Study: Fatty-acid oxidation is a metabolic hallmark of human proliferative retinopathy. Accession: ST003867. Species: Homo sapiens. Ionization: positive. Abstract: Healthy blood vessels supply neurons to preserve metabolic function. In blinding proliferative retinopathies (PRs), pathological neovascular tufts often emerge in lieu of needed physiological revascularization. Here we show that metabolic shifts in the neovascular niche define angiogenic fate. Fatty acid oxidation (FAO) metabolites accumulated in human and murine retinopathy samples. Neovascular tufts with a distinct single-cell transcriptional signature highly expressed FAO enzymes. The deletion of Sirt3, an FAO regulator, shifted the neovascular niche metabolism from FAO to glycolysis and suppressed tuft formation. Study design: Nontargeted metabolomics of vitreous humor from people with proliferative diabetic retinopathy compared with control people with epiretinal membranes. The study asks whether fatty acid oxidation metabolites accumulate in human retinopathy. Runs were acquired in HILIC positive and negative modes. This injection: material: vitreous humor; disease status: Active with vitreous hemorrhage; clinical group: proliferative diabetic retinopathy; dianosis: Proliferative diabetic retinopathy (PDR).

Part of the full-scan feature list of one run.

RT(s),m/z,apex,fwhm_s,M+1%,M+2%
369,200.092,1.8e5,5,-,-
369,467.137,2.2e5,8,21,-
369,173.081,1.2e5,4,-,-
370,215.139,1.4e5,5,-,-
370,184.170,1.3e5,4,-,-
370,96.044,1.6e6,5,5,-
370,83.060,1.0e6,23,-,-
371,601.439,1.9e5,8,67,-
371,244.079,3.2e5,6,10,-
372,246.095,9.2e5,6,8,-
372,100.076,5.2e5,58,-,-
372,250.178,4.1e5,25,-,-
372,142.097,3.5e5,87,-,-
372,299.306,3.0e5,4,28,-
372,114.091,8.6e5,23,-,-
372,87.055,6.9e5,26,-,-
372,172.040,1.5e5,4,-,-
372,189.123,1.4e5,5,-,-
372,108.048,1.1e5,4,-,-
373,86.060,1.7e6,4,4,-
373,150.058,1.6e6,4,6,5
373,127.073,2.8e5,4,-,-
373,132.048,1.9e5,4,-,-
374,245.074,1.4e6,5,8,-
375,327.207,2.1e5,4,19,-
375,205.079,1.7e5,26,-,-
375,270.196,1.5e5,3,-,-
375,295.151,4.6e5,4,16,9
375,267.170,1.9e5,3,29,-
375,405.202,1.5e5,4,28,-
376,101.071,9.2e5,8,-,-
376,432.280,5.0e5,5,21,-
376,364.121,3.3e5,3,-,-
376,125.986,2.2e5,30,-,-
376,147.076,1.3e5,4,-,-
376,202.068,1.1e5,2,-,-
376,112.050,8.9e5,3,4,3
376,272.258,2.7e5,4,25,-
376,637.468,1.7e5,4,50,-
376,105.954,1.5e5,18,-,-
376,315.134,1.3e5,4,-,-
377,134.032,9.0e5,4,4,-
377,103.956,2.6e5,21,-,-
377,121.966,2.2e5,21,-,-
378,271.274,5.7e5,3,15,-
378,341.353,4.8e5,3,23,-
378,205.050,2.6e5,5,-,-
378,267.077,2.3e5,4,-,-
378,157.134,1.1e5,30,-,-
379,182.985,1.4e6,2,-,-
379,141.959,9.3e5,2,-,-
379,138.995,2.4e5,2,-,-
379,113.964,1.4e5,3,-,-
379,139.988,1.3e5,2,-,-
379,211.108,1.2e5,4,-,-
379,623.453,1.6e5,10,79,-
379,236.178,1.2e5,3,-,-
380,217.107,6.5e5,6,-,-
380,214.085,1.1e5,10,-,-
381,238.144,1.5e5,3,-,-
381,364.121,5.7e5,5,-,-
381,324.181,4.5e5,4,15,-
381,154.072,4.3e5,5,-,-
381,391.157,3.5e5,10,16,-
381,202.069,1.3e5,5,-,-
382,80.948,3.1e5,23,-,-
382,206.046,1.6e5,5,-,-
382,184.064,1.4e5,5,-,-
382,182.985,1.3e6,2,-,-
382,141.959,8.0e5,2,-,-
382,138.995,2.4e5,2,-,-
382,184.986,1.6e5,3,-,-
382,295.151,1.6e5,3,-,-
382,139.988,1.4e5,2,-,-
382,113.964,1.4e5,3,-,-
382,214.084,1.1e5,8,-,-
383,305.158,3.8e5,27,-,-
383,313.321,1.9e5,3,25,-
383,101.071,1.1e6,7,-,-
384,142.123,3.4e5,45,-,-
384,146.154,1.4e5,3,-,-
385,130.159,1.2e6,10,-,-
385,346.201,1.6e5,4,-,-
386,122.032,1.7e6,3,3,-
386,293.084,1.4e5,6,-,-
386,274.180,1.2e5,3,-,-
387,118.065,8.7e5,17,-,-
387,217.107,6.6e5,5,-,-
387,149.023,6.4e5,22,-,-
387,645.466,1.8e5,6,65,-
388,245.063,1.3e5,6,-,-
388,214.085,1.2e5,9,-,-
389,364.121,6.0e5,2,14,-
389,203.052,5.2e5,4,8,-
389,245.074,1.8e5,3,-,-
389,130.050,1.7e5,2,-,-
389,202.068,1.4e5,3,-,-
389,147.076,1.3e5,2,-,-
389,101.071,1.7e6,6,-,-
389,285.290,4.3e5,4,19,-
389,246.108,3.3e5,4,-,-
389,184.144,1.3e5,10,-,-
390,182.985,8.8e5,2,-,-
390,141.959,5.9e5,2,-,-
390,150.091,3.2e5,3,-,-
390,168.102,2.0e5,3,-,-
390,138.995,1.7e5,2,-,-
390,184.986,1.3e5,3,-,-
390,385.379,1.5e6,4,23,3
390,475.325,3.1e5,5,27,-
390,268.090,2.7e5,4,13,-
390,254.175,1.8e5,3,-,-
391,217.107,6.5e5,8,-,-
391,227.175,6.4e5,4,21,-
391,135.003,5.4e5,12,-,-
391,116.107,1.3e5,28,-,-
391,138.091,3.6e5,5,8,-
392,476.306,3.2e5,5,23,-
392,160.133,1.8e5,3,-,-
392,144.138,1.2e5,4,-,-
392,156.138,2.4e5,5,-,-
392,217.014,1.3e5,3,-,-
392,257.176,1.1e5,15,-,-
393,100.112,8.5e5,4,-,-
393,346.131,1.3e5,6,-,-
393,291.045,5.7e5,6,-,-
393,269.151,2.7e5,5,-,-
393,312.118,1.3e5,2,-,-
393,268.654,1.2e5,3,-,-
394,289.047,1.3e6,6,-,-
394,381.213,7.1e5,4,26,-
394,152.022,6.2e5,5,-,-
394,194.007,2.2e5,2,-,-
394,119.086,1.9e5,3,-,-
394,137.045,9.2e5,4,-,-
394,228.122,7.2e5,4,9,-
394,250.104,3.9e5,4,-,-
394,158.118,1.3e5,4,-,-
394,290.136,1.2e5,3,-,-
395,136.045,6.0e5,4,-,-
395,113.476,3.3e5,5,-,-
395,146.154,2.9e5,4,-,-
395,99.042,1.3e5,4,-,-
395,179.064,1.2e5,6,-,-
395,113.059,1.1e5,3,-,-
396,357.347,4.2e5,5,-,-
396,177.075,4.0e5,6,-,-
396,136.022,3.8e5,3,-,-
396,136.051,3.8e5,4,-,-
396,113.477,2.9e5,5,-,-
396,114.660,2.8e5,6,-,-
396,136.052,1.9e5,5,-,-
396,794.605,2.7e5,5,51,-
396,766.574,2.2e5,3,-,-
397,249.061,1.0e6,4,17,-
397,290.050,1.8e5,5,-,-
397,146.060,2.8e5,3,-,-
397,159.092,2.2e5,4,-,-
397,102.091,1.7e5,42,-,-
398,128.082,1.2e5,3,-,-
398,217.015,1.2e5,3,-,-
398,157.076,1.2e5,2,-,-
398,782.569,1.5e6,4,47,-
398,217.107,5.6e5,2,-,-
398,125.090,1.4e5,14,-,-
398,163.075,1.3e5,43,-,-
399,244.075,4.6e5,4,10,-
399,768.590,2.1e5,4,64,-
399,257.176,1.1e5,9,-,-
399,113.060,1.1e5,42,-,-
399,87.055,4.8e5,27,-,-
399,268.090,1.5e5,4,-,-
399,246.108,1.2e5,5,-,-
399,155.081,1.2e5,3,-,-
400,146.980,3.6e5,36,-,-
400,267.112,2.9e5,5,11,-
400,228.196,2.2e5,41,16,-
400,784.586,1.2e6,4,45,-
400,367.121,2.3e5,4,11,-
401,786.601,1.7e6,4,51,-
401,276.101,8.6e5,4,11,5
401,147.096,4.7e5,4,9,-
401,104.071,2.0e5,4,-,-
401,689.492,1.1e5,3,61,-
401,144.982,7.9e5,3,4,-
401,788.617,7.4e5,4,50,13
401,155.154,5.4e5,4,9,-
401,406.132,2.3e5,5,20,-
401,172.133,1.4e5,5,-,-
402,421.340,4.4e5,3,26,-
402,96.044,2.3e5,4,-,-
402,184.073,1.2e5,7,-,-
402,209.092,1.1e6,3,11,2
402,192.065,5.0e5,5,11,-
402,399.358,2.9e5,4,22,-
402,84.508,2.5e5,4,-,-
402,231.074,2.0e5,5,-,-
402,253.056,1.9e5,5,-,-
402,136.076,1.5e5,5,-,-
402,84.507,1.3e5,4,-,-
403,780.551,3.2e5,5,42,-
403,182.985,4.3e5,2,-,-
403,141.959,2.6e5,3,-,-
403,184.985,1.2e5,2,-,-
404,118.065,5.9e5,4,-,-
404,329.316,5.4e5,4,18,-
404,732.554,3.6e5,5,41,-
405,117.066,1.5e6,4,3,-
405,120.065,1.0e6,16,5,-
405,217.107,5.9e5,10,-,-
405,130.050,5.0e5,10,5,-
405,359.327,3.5e5,4,22,-
405,325.038,2.1e5,5,12,-
405,231.972,1.7e5,7,-,-
405,144.138,1.6e5,4,-,-
405,746.606,1.5e5,5,52,-
405,172.083,1.2e5,3,-,-
405,82.945,1.2e5,11,-,-
405,319.166,1.1e5,6,27,-
406,174.014,1.1e6,7,6,-
406,299.960,1.1e5,5,-,-
407,120.081,1.4e6,2,-,-
407,135.003,9.3e5,9,-,-
407,114.091,8.0e5,12,-,-
407,734.569,5.9e5,4,47,12
407,158.964,1.9e5,4,-,-
407,309.988,1.5e5,5,-,-
407,242.001,1.3e5,4,-,-
407,144.982,6.7e5,36,-,-
407,128.131,5.2e5,2,-,-
407,182.985,4.8e5,2,-,-
407,141.959,2.6e5,2,-,-
407,520.333,1.9e5,4,21,-
407,756.551,1.2e5,7,-,-
408,171.149,1.7e6,7,-,-
408,115.069,1.6e6,2,-,-
408,364.121,1.4e6,2,10,-
408,227.125,9.7e5,2,-,-
408,203.052,7.2e5,2,-,-
408,127.125,5.9e5,2,-,-
408,162.112,4.8e5,3,-,-
408,80.948,4.3e5,11,-,-
408,245.074,4.0e5,2,-,-
408,391.157,3.4e5,4,-,-
408,144.102,3.3e5,2,-,-
408,115.063,3.3e5,2,-,-
408,202.068,3.3e5,2,-,-
408,246.108,2.5e5,2,-,-
408,274.086,2.5e5,4,-,-
408,162.076,1.8e5,2,-,-
408,118.086,1.8e5,2,-,-
408,146.092,1.7e5,2,-,-
408,104.107,1.7e5,4,-,-
408,284.185,1.7e5,3,-,-
408,72.081,1.4e5,14,-,-
408,175.119,1.4e5,3,-,-
408,284.149,1.3e5,4,-,-
408,184.985,1.1e5,4,-,-
409,218.100,1.5e6,2,-,-
409,175.140,9.0e5,2,-,-
409,365.105,3.1e5,5,17,-
409,361.074,2.4e5,4,-,-
409,393.309,9.2e5,4,20,-
410,121.084,1.7e6,4,2,-
410,371.327,6.9e5,4,21,-
410,149.060,6.8e5,4,9,-
410,397.111,5.1e5,3,17,-
410,131.049,4.8e5,4,9,-
410,592.222,3.1e5,3,27,-
410,190.086,2.5e5,3,-,-
410,166.090,2.3e5,4,-,-
410,465.098,2.0e5,4,27,-
410,584.172,1.9e5,3,27,-
410,346.025,1.9e5,6,-,-
410,103.054,1.7e5,4,-,-
410,188.068,1.4e5,4,-,-
410,706.538,1.3e5,4,44,-
410,166.089,1.2e5,5,-,-
410,168.090,1.1e5,4,-,-
410,405.161,5.9e5,3,20,-
410,263.196,3.7e5,5,12,-
410,217.094,3.3e5,4,-,-
410,157.110,3.2e5,4,-,-
410,473.149,2.4e5,3,23,-
410,600.272,2.2e5,3,-,-
410,413.211,2.1e5,4,31,-
410,126.118,1.6e5,4,-,-
410,137.087,1.5e5,4,-,-
410,196.118,1.4e5,3,-,-
410,109.092,1.3e5,4,-,-
410,170.096,1.3e5,43,-,-
411,118.065,6.7e5,36,-,-
411,88.076,6.5e5,5,-,-
411,172.133,2.0e5,5,-,-
411,101.071,1.6e6,2,-,-
411,354.075,1.6e5,5,-,-
412,260.106,1.5e6,4,10,4
412,413.106,1.3e5,3,-,-
413,136.076,1.7e6,2,9,-
413,406.132,1.0e6,5,13,-
413,217.107,6.0e5,4,-,-
413,421.156,1.6e5,3,-,-
413,270.170,6.2e5,4,15,-
413,182.985,2.6e5,2,-,-
413,364.121,1.8e5,5,-,-
413,245.074,1.6e5,3,-,-
414,149.023,6.0e5,14,-,-
414,429.101,4.2e5,3,16,-
414,123.044,3.9e5,4,6,-
414,147.044,2.1e5,4,-,-
414,204.063,1.2e5,3,-,-
414,301.285,1.1e6,4,18,-
414,114.091,7.9e5,16,-,-
414,119.049,1.8e5,4,-,-
414,497.088,1.5e5,4,24,-
414,406.046,1.2e5,5,-,-
415,136.048,1.1e6,4,-,-
415,362.020,3.6e5,5,15,-
415,122.096,3.0e5,5,9,-
415,370.295,1.7e5,4,22,-
415,116.107,1.3e5,26,-,-
416,112.039,1.0e6,4,5,-
416,130.097,2.4e5,4,-,-
417,135.003,7.7e5,7,-,-
418,171.149,1.8e6,14,-,-
418,174.149,8.6e5,4,8,-
418,83.060,6.6e5,13,-,-
419,136.048,1.1e6,6,-,-
419,203.053,3.2e5,6,-,-
419,202.069,1.4e5,9,-,-
419,144.066,1.1e5,5,-,-
419,240.232,1.8e5,4,19,-
419,200.085,1.3e5,4,-,-
420,343.296,8.4e5,4,20,-
420,216.923,2.6e5,8,-,-
421,158.154,6.1e5,5,9,-
421,270.978,3.5e5,8,-,-
421,250.178,3.4e5,14,16,-
421,210.058,1.7e5,33,-,-
421,130.109,1.3e5,38,-,-
421,226.951,1.3e6,8,3,-
421,149.023,6.1e5,14,-,-
421,564.359,1.4e5,4,24,-
422,132.102,1.7e6,2,-,-
422,292.133,5.3e5,4,12,5
422,124.112,1.2e5,41,-,-
422,86.096,1.6e6,2,-,-
422,160.108,2.3e5,4,-,-
422,111.055,2.1e5,10,-,-
422,135.101,2.0e5,43,-,-
423,90.091,8.7e5,3,5,-
423,246.091,2.0e5,5,10,-
423,73.065,1.5e5,10,-,-
424,344.280,2.0e5,3,20,-
424,302.012,1.3e5,6,-,-
424,356.067,1.2e5,6,-,-
424,192.040,1.6e5,5,-,-
424,465.117,1.2e5,5,-,-
425,116.082,2.4e5,6,-,-
425,329.142,1.1e6,4,12,-
425,83.060,6.8e5,9,-,-
425,550.206,1.3e5,4,22,-
426,312.041,9.7e5,6,-,-
426,397.130,7.6e5,4,12,-
426,482.219,2.5e5,4,-,-
426,244.053,2.0e5,6,-,-
426,126.066,1.6e5,4,-,-
426,342.264,1.2e5,5,18,-
426,150.128,4.7e5,2,-,-
426,263.197,2.0e5,4,-,-
427,194.022,1.0e6,2,-,-
427,128.143,4.8e5,3,7,-
427,273.254,1.3e5,5,16,-
428,415.086,1.4e5,6,-,-
428,150.128,1.3e6,4,10,-
428,785.653,1.7e5,5,52,-
429,194.022,1.7e6,4,5,3
429,133.032,1.5e6,5,5,4
429,141.000,6.7e5,10,-,-
429,104.053,5.6e5,5,5,5
429,329.997,3.5e5,4,10,-
429,167.093,3.2e5,2,7,-
430,86.060,2.4e5,5,-,-
430,193.163,1.3e6,4,3,-
430,114.091,8.2e5,16,-,-
430,100.076,4.0e5,13,-,-
430,182.985,2.9e5,2,-,-
430,141.959,2.0e5,2,-,-
430,230.125,1.5e5,4,-,-
430,170.027,1.3e5,3,-,-
431,214.141,7.2e5,4,11,-
431,165.113,5.5e5,3,-,-
432,102.128,1.0e6,37,-,-
432,128.082,1.1e6,3,4,-
432,133.105,8.5e5,4,2,-
432,149.023,6.1e5,9,10,-
432,397.130,4.1e5,4,15,-
432,244.053,1.4e5,5,-,-
432,757.622,1.4e5,5,49,-
432,779.604,1.2e5,4,44,-
